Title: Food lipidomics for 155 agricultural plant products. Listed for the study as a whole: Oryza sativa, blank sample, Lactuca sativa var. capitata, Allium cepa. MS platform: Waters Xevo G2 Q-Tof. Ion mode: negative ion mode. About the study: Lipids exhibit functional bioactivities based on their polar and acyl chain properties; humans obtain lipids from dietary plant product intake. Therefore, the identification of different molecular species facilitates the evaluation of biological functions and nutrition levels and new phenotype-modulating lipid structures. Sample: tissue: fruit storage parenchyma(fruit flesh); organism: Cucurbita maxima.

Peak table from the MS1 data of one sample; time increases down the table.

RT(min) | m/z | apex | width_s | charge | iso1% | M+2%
5.64 | 727.631 | 6.4e2 | 4 | - | - | -
5.64 | 884.679 | 6.2e2 | 3 | - | - | -
5.64 | 924.667 | 4.3e2 | 2 | - | - | -
5.64 | 857.616 | 4.1e2 | 2 | 1 | 38 | -
5.64 | 840.584 | 3.0e2 | 2 | - | - | -
5.64 | 854.599 | 2.2e2 | 4 | - | - | -
5.65 | 672.463 | 4.7e2 | 2 | - | - | -
5.65 | 713.609 | 4.5e2 | 4 | 1 | 55 | -
5.66 | 195.811 | 6.4e2 | 7 | - | - | -
5.66 | 713.598 | 3.7e2 | 3 | - | - | -
5.66 | 697.474 | 3.6e2 | 1 | - | - | -
5.66 | 976.748 | 3.0e2 | 2 | 1 | 73 | -
5.66 | 124.051 | 2.8e2 | 2 | - | - | -
5.66 | 874.645 | 5.2e2 | 4 | - | - | -
5.67 | 686.590 | 4.9e2 | 3 | - | - | -
5.67 | 809.611 | 4.5e2 | 2 | - | - | -
5.67 | 219.851 | 2.5e2 | 3 | - | - | -
5.67 | 286.753 | 2.4e2 | 1 | - | - | -
5.67 | 142.879 | 2.4e2 | 6 | - | - | -
5.67 | 144.882 | 5.1e2 | 8 | - | - | -
5.67 | 139.008 | 2.2e2 | 4 | - | - | -
5.67 | 688.579 | 6.2e2 | 2 | - | - | -
5.67 | 810.601 | 4.3e2 | 3 | - | - | -
5.67 | 322.713 | 4.2e2 | 2 | - | - | -
5.67 | 933.627 | 2.8e2 | 2 | - | - | -
5.67 | 221.843 | 2.6e2 | 3 | - | - | -
5.68 | 789.404 | 5.4e2 | 2 | - | - | -
5.68 | 767.421 | 3.1e2 | 4 | - | - | -
5.68 | 874.656 | 2.8e2 | 2 | - | - | -
5.68 | 1026.740 | 4.9e2 | 3 | - | - | -
5.68 | 937.541 | 2.8e2 | 2 | - | - | -
5.69 | 123.056 | 2.0e2 | 2 | - | - | -
5.69 | 681.623 | 2.8e2 | 3 | - | - | -
5.69 | 136.048 | 2.2e2 | 2 | - | - | -
5.70 | 182.838 | 2.7e2 | 4 | - | - | -
5.70 | 322.720 | 2.5e2 | 2 | - | - | -
5.70 | 940.527 | 1.9e2 | 3 | - | - | -
5.70 | 797.609 | 6.1e2 | 3 | 1 | 79 | -
5.70 | 697.476 | 5.2e2 | 3 | - | - | -
5.70 | 672.465 | 5.0e2 | 2 | - | - | -
